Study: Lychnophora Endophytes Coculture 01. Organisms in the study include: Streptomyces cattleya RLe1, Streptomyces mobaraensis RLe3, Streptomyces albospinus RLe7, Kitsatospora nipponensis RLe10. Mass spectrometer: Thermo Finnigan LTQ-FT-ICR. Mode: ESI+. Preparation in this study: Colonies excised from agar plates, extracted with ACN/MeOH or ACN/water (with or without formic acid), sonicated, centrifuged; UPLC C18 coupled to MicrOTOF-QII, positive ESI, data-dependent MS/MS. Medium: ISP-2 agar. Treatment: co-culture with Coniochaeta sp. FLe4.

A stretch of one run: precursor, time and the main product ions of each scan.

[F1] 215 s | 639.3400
Top, 70-100%:
540.337; 606.396
High, 30-70%:
422.296; 439.292; 440.281
Mid, 10-30%:
340.227; 421.288; 423.303; 441.380; 523.284; 539.350; 541.325; 581.213; 597.942; 605.562; 607.383; 619.258; 620.236; 621.291; 622.283
Low, 0-10%:
522.337; 623.323

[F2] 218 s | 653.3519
Top, 70-100%:
621.354
High, 30-70%:
622.360
Mid, 10-30%:
540.311
Low, 0-10%:
521.350; 523.332; 538.274; 623.352; 636.414; 637.271

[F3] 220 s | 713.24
Top, 70-100%:
521.229
High, 30-70%:
693.403
Mid, 10-30%:
503.259; 522.215; 623.292; 692.404; 694.473; 695.324; 696.282
Low, 0-10%:
504.299; 523.241; 593.329

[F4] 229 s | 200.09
Top, 70-100%:
154.061
High, 30-70%:
182.079
Mid, 10-30%:
136.175
Low, 0-10%:
111.113; 140.054; 155.062; 164.066; 183.087

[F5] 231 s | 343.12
Top, 70-100%:
102.121; 324.271
High, 30-70%:
162.069; 163.152; 223.151; 323.221; 325.151; 326.153; 327.151
Mid, 10-30%:
157.116; 204.997; 327.924; 332.306
Low, 0-10%:
103.034; 152.152; 185.103; 224.092; 227.169; 240.248; 283.183; 285.297; 313.106

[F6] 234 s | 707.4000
Top, 70-100%:
365.151; 655.551; 661.482
High, 30-70%:
689.372
Mid, 10-30%:
636.710; 649.565; 690.290; 695.612
Low, 0-10%:
366.227; 626.626; 642.883; 671.333; 673.419; 674.289; 683.295; 687.236; 688.514

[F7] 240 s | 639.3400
Top, 70-100%:
540.341
High, 30-70%:
422.275; 440.310; 606.389
Mid, 10-30%:
340.217; 421.246; 423.306; 439.307; 441.302; 522.299; 523.274; 539.313; 541.371; 581.298; 597.886; 605.551; 607.410; 608.334; 620.219; 621.375; 622.332; 623.309

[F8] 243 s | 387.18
Top, 70-100%:
202.029
High, 30-70%:
105.125; 185.073; 281.069; 368.201
Mid, 10-30%:
127.063; 263.043; 339.280; 367.382; 369.193; 370.195
Low, 0-10%:
119.079; 186.090; 203.060; 265.168; 267.068; 324.970; 371.206

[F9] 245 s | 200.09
Top, 70-100%:
154.066
High, 30-70%:
182.079
Mid, 10-30%:
136.068
Low, 0-10%:
140.093; 155.080; 164.055; 183.082

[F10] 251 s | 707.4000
Top, 70-100%:
365.147; 655.603; 661.458
High, 30-70%:
689.307; 690.255
Mid, 10-30%:
636.611; 654.935; 695.426
Low, 0-10%:
366.185; 600.628; 626.616; 643.310; 649.802; 664.785; 671.371; 673.427; 674.342; 683.386; 687.428; 688.398

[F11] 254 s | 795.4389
Top, 70-100%:
777.413
High, 30-70%:
778.439
Mid, 10-30%:
385.276; 409.184; 595.365; 611.343; 695.444; 759.448; 775.338; 776.321
Low, 0-10%:
401.271; 419.292; 577.333; 593.328; 596.395; 603.364; 619.396; 657.363; 693.392; 741.281; 746.908; 760.536

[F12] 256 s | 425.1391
Top, 70-100%:
379.208; 380.178; 405.136; 406.258; 407.300
High, 30-70%:
408.283; 413.910
Mid, 10-30%:
247.121; 252.286; 324.215; 334.087; 334.974; 336.018; 364.992; 366.130; 378.426; 381.285; 394.355; 415.124; 415.906
Low, 0-10%:
243.109; 367.109

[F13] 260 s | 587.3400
Top, 70-100%:
385.291; 387.263
High, 30-70%:
401.256
Mid, 10-30%:
200.106; 201.224; 386.295; 388.274; 567.305; 568.271; 569.326
Low, 0-10%:
187.179; 267.155; 285.257; 319.282; 402.261; 403.297; 467.216; 487.409; 502.266; 521.230; 522.202; 570.293

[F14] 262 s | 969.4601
Top, 70-100%:
933.397
High, 30-70%:
934.414; 951.374
Mid, 10-30%:
401.258; 601.432; 952.355
Low, 0-10%:
551.191; 602.482; 751.358

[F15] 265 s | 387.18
Top, 70-100%:
202.005
High, 30-70%:
105.043; 185.078; 281.085; 368.165
Mid, 10-30%:
127.057; 263.000; 339.365; 367.069; 369.145
Low, 0-10%:
145.032; 203.091; 265.215; 267.121; 270.188; 296.244; 324.977; 370.115; 371.131; 376.008

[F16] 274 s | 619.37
Top, 70-100%:
409.243; 419.272
High, 30-70%:
400.187; 401.243; 418.329; 519.372; 523.321; 599.354
Mid, 10-30%:
200.122; 420.346; 423.392; 500.261; 501.284; 520.391; 540.312; 600.324; 601.292; 602.239
Low, 0-10%:
402.311; 417.415; 518.329; 522.516

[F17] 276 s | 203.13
Top, 70-100%:
155.086
High, 30-70%:
183.057; 185.117
Mid, 10-30%:
86.067; 128.991; 137.153; 141.053; 147.046; 154.083; 156.129; 157.071; 165.060; 184.170; 186.116; 187.102
Low, 0-10%:
90.072; 130.148; 131.066; 132.047; 136.111; 161.052; 188.111

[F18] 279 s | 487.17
Top, 70-100%:
398.348; 468.288
High, 30-70%:
325.163; 329.167; 354.170; 449.248; 456.153; 467.236; 469.222; 470.217
Mid, 10-30%:
162.076; 174.043; 310.267; 311.227; 328.165; 336.220; 450.260; 451.227; 452.212; 471.214
Low, 0-10%:
307.179; 389.375

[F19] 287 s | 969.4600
Top, 70-100%:
933.376
High, 30-70%:
934.407; 951.421
Mid, 10-30%:
401.294; 601.407; 952.377
Low, 0-10%:
602.517; 751.425; 915.405; 950.699

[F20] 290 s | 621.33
Top, 70-100%:
523.328
High, 30-70%:
423.254; 606.364
Mid, 10-30%:
323.314; 401.283; 406.360; 409.187; 419.276; 519.396; 540.328
Low, 0-10%:
223.177; 410.200; 420.301; 441.340; 506.326; 520.423; 524.344; 601.272; 602.350

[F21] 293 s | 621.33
Top, 70-100%:
523.294
High, 30-70%:
423.325; 606.332
Mid, 10-30%:
323.267; 401.262; 406.272; 409.228; 419.292; 519.404; 540.375
Low, 0-10%:
223.167; 405.232; 410.240; 420.300; 441.314; 506.406; 520.385; 524.352; 579.266; 601.277; 602.297; 603.288

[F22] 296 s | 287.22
Top, 70-100%:
175.081
High, 30-70%:
271.182
Mid, 10-30%:
189.221; 199.102; 254.120; 267.151; 268.215; 269.238; 270.153; 272.171
Low, 0-10%:
116.042; 157.112; 172.110; 200.086; 211.103; 229.108; 276.186

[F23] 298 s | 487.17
Top, 70-100%:
398.332; 468.290
High, 30-70%:
324.991; 329.123; 456.173; 467.165; 469.241; 470.301
Mid, 10-30%:
162.051; 174.142; 310.277; 336.156; 354.140; 449.254; 451.306; 452.169
Low, 0-10%:
164.079; 245.096; 311.286; 328.230; 402.267; 450.240

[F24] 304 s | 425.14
Top, 70-100%:
380.200; 405.130; 407.199
High, 30-70%:
379.204; 406.192; 408.131; 413.909
Mid, 10-30%:
247.218; 252.190; 324.247; 328.341; 334.315; 365.226; 366.416; 367.260; 381.195; 409.089; 415.127; 415.960
Low, 0-10%:
219.183; 243.203; 394.373

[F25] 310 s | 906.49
Top, 70-100%:
890.452
Mid, 10-30%:
689.264; 846.500
Low, 0-10%:
671.324; 707.243; 725.334; 803.420; 886.412; 888.468

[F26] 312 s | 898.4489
Top, 70-100%:
880.375
High, 30-70%:
881.450
Mid, 10-30%:
862.488; 878.506; 882.553
Low, 0-10%:
836.548; 863.480

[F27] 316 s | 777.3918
Top, 70-100%:
401.285; 601.387
High, 30-70%:
577.303
Mid, 10-30%:
377.200; 402.275; 602.376
Low, 0-10%:
201.140; 359.198; 419.270; 559.296; 578.311; 603.402; 759.389

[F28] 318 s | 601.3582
Top, 70-100%:
401.294
Mid, 10-30%:
201.179; 385.289; 402.294; 419.344; 500.226; 503.386; 565.061; 588.977
Low, 0-10%:
283.227; 301.126; 501.278; 583.362; 588.369

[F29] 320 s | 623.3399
Top, 70-100%:
523.312
High, 30-70%:
423.269; 606.365
Mid, 10-30%:
323.216; 406.312; 424.326; 506.268; 524.341; 607.369
Low, 0-10%:
223.083; 324.257; 329.137; 405.335; 441.280; 525.329; 540.356; 603.362

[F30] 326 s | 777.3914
Top, 70-100%:
401.287; 601.386
High, 30-70%:
577.314; 602.369
Mid, 10-30%:
377.210; 402.392
Low, 0-10%:
201.216; 359.118; 419.260; 559.273; 578.329; 603.382; 759.339

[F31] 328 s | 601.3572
Top, 70-100%:
401.267
Mid, 10-30%:
201.111; 385.305; 402.264; 419.314; 500.262; 503.422; 588.780
Low, 0-10%:
166.146; 301.177; 319.246; 501.267; 564.706; 565.340; 583.350

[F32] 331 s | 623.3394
Top, 70-100%:
523.297
High, 30-70%:
423.264; 606.379
Mid, 10-30%:
323.243; 406.286; 424.266; 524.336; 607.359
Low, 0-10%:
405.403; 441.294; 506.354; 525.398; 540.266; 605.468

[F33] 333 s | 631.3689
Top, 70-100%:
599.283
Mid, 10-30%:
598.682; 611.266; 613.316
Low, 0-10%:
391.184; 500.169; 515.253; 612.267; 614.199

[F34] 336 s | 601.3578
Top, 70-100%:
401.254
Mid, 10-30%:
385.267; 402.260; 419.293; 503.435
Low, 0-10%:
201.154; 301.169; 319.245; 386.354; 403.273; 501.213; 504.401; 565.282; 583.360; 589.099

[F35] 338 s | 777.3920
Top, 70-100%:
401.287; 601.383
High, 30-70%:
577.244; 602.361
Mid, 10-30%:
377.176; 402.260; 578.318; 603.373
Low, 0-10%:
201.108; 359.226; 419.274; 559.294; 759.396

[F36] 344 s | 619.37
Top, 70-100%:
409.217; 419.310
High, 30-70%:
400.176; 401.263; 418.324; 519.377; 523.316; 599.315; 600.311
Mid, 10-30%:
200.140; 402.337; 420.326; 423.300; 500.252; 501.300; 520.354; 540.245; 601.349; 602.297
Low, 0-10%:
201.134; 410.285; 518.279

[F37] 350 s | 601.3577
Top, 70-100%:
401.287
Mid, 10-30%:
385.310; 402.255; 419.230; 503.387
Low, 0-10%:
201.118; 301.125; 319.321; 386.316; 403.297; 501.256; 504.401; 565.177; 583.294; 584.339; 588.889

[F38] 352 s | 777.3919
Top, 70-100%:
401.301; 601.413
High, 30-70%:
577.310
Mid, 10-30%:
402.280; 578.294; 602.374; 603.398
Low, 0-10%:
201.227; 359.148; 377.206; 419.280; 559.304; 677.248; 759.365

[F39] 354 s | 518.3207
Top, 70-100%:
319.258; 484.315
High, 30-70%:
200.098; 318.243; 400.208
Mid, 10-30%:
201.133; 298.922; 320.319; 328.109; 401.261; 485.316; 502.302
Low, 0-10%:
300.216; 301.217; 385.194; 402.368; 486.338; 499.162; 500.282; 501.488; 503.126

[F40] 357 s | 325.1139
Top, 70-100%:
145.065; 270.974
Mid, 10-30%:
85.002; 127.070; 132.169; 289.063; 306.187; 307.185; 308.211
Low, 0-10%:
252.960; 271.995; 305.117

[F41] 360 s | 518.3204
Top, 70-100%:
319.260; 484.297
High, 30-70%:
200.108; 318.213; 400.151
Mid, 10-30%:
201.112; 298.788; 320.263; 328.274; 401.236; 485.353; 502.264
Low, 0-10%:
300.228; 301.277; 385.266; 486.352; 498.219; 499.302; 500.362; 501.488; 503.007

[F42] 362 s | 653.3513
Top, 70-100%:
621.355
High, 30-70%:
622.368
Mid, 10-30%:
523.296; 540.335
Low, 0-10%:
521.289; 522.287; 623.379; 635.259; 636.302; 637.291

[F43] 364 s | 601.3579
Top, 70-100%:
401.279
Mid, 10-30%:
385.289; 402.266; 419.239; 503.447; 565.006; 588.785
Low, 0-10%:
201.204; 301.168; 319.306; 403.265; 501.321; 583.367

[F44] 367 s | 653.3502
Top, 70-100%:
621.357
High, 30-70%:
622.356
Mid, 10-30%:
523.323
Low, 0-10%:
521.250; 522.346; 540.374; 623.377; 636.447; 637.343

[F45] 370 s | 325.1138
Top, 70-100%:
144.999; 270.967
High, 30-70%:
288.902
Mid, 10-30%:
85.044; 127.009; 132.075; 306.191; 307.233; 308.242
Low, 0-10%:
252.876; 272.016; 305.100; 314.270

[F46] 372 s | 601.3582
Top, 70-100%:
401.288
Mid, 10-30%:
385.382; 402.265; 419.257; 503.394; 565.069; 588.704
Low, 0-10%:
201.144; 301.114; 319.326; 403.298; 501.288; 583.527

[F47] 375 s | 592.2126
Top, 70-100%:
456.159
Mid, 10-30%:
162.042; 457.192
Low, 0-10%:
137.132; 430.202; 572.333; 573.279; 574.313; 575.269

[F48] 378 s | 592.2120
Top, 70-100%:
456.163
Mid, 10-30%:
162.156; 457.217
Low, 0-10%:
137.057; 430.203; 572.285; 573.340; 574.349

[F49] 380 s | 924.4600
Top, 70-100%:
906.435
High, 30-70%:
907.479
Mid, 10-30%:
908.453
Low, 0-10%:
862.585; 888.490; 904.481

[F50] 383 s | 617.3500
Top, 70-100%:
418.314; 419.285
High, 30-70%:
200.130; 400.215; 401.234; 584.175; 599.352; 600.339
Mid, 10-30%:
201.142; 417.258; 500.283; 501.279; 519.343; 571.299; 585.200; 597.308; 598.401
Low, 0-10%:
318.233; 516.291; 518.283; 572.329; 601.351

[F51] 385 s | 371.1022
Top, 70-100%:
355.111
Mid, 10-30%:
354.391; 356.061
Low, 0-10%:
259.013; 351.204

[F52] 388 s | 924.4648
Top, 70-100%:
906.469
High, 30-70%:
907.490
Mid, 10-30%:
908.543
Low, 0-10%:
862.485; 888.441; 904.511

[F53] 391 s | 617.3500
Top, 70-100%:
400.122; 418.320; 419.346
High, 30-70%:
200.108; 401.251; 500.282; 599.335; 600.284
Mid, 10-30%:
201.150; 417.429; 501.381; 519.371; 571.189; 583.761; 584.383; 597.227; 598.420
Low, 0-10%:
318.205; 516.366; 572.279; 585.254; 601.338

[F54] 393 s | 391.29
Top, 70-100%:
374.142
Mid, 10-30%:
162.068
Low, 0-10%:
112.933; 144.028; 149.016; 260.788; 279.028; 329.151; 375.184

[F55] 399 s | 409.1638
Top, 70-100%:
320.354
High, 30-70%:
393.357
Mid, 10-30%:
289.219; 389.226; 392.360
Low, 0-10%:
290.203; 321.331; 338.363; 367.406; 376.303; 390.238; 391.257

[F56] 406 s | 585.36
Top, 70-100%:
385.269
High, 30-70%:
521.218; 566.272; 567.337
Mid, 10-30%:
200.129; 386.266; 387.233; 401.254; 501.303; 502.290; 565.475; 568.327
Low, 0-10%:
201.132; 267.126; 285.232; 319.266; 365.115; 403.297; 467.329; 494.428; 522.196; 540.281

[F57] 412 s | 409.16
Top, 70-100%:
320.331
High, 30-70%:
393.304
Mid, 10-30%:
289.102; 389.184; 391.237; 392.328
Low, 0-10%:
290.203; 321.337; 338.378; 350.329; 358.174; 367.333; 376.358; 390.144

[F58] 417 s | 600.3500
Top, 70-100%:
401.254
Mid, 10-30%:
201.131; 500.226; 565.047; 588.752
Low, 0-10%:
283.163; 301.166; 319.325; 402.278; 501.268; 582.597; 583.394

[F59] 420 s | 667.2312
Top, 70-100%:
619.018
High, 30-70%:
613.013; 652.986
Mid, 10-30%:
647.112; 648.293; 649.299
Low, 0-10%:
325.186; 408.212; 426.201; 486.899; 601.098; 628.080; 629.265; 634.936; 635.578; 636.428; 650.318

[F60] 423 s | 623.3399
Top, 70-100%:
523.332; 606.379
High, 30-70%:
423.261; 524.339
Mid, 10-30%:
323.241; 406.257; 424.294; 607.358
Low, 0-10%:
223.117; 306.295; 405.192; 441.311; 506.355; 525.344; 604.165; 605.466; 608.396

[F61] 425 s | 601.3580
Top, 70-100%:
401.274
Mid, 10-30%:
201.155; 402.282; 500.247; 565.073; 588.715
Low, 0-10%:
283.220; 301.275; 501.269; 583.208

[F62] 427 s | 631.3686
Top, 70-100%:
599.229
Mid, 10-30%:
434.293; 600.267
Low, 0-10%:
391.181; 400.219; 401.261; 484.472; 500.229; 518.201; 601.334; 612.260; 613.257; 615.217

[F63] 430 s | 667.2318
Top, 70-100%:
618.993
High, 30-70%:
653.076
Mid, 10-30%:
486.773; 613.021; 635.334; 647.101; 648.234
Low, 0-10%:
325.246; 408.181; 426.105; 429.102; 601.170; 627.677; 628.331; 629.335; 636.319; 649.286; 650.321
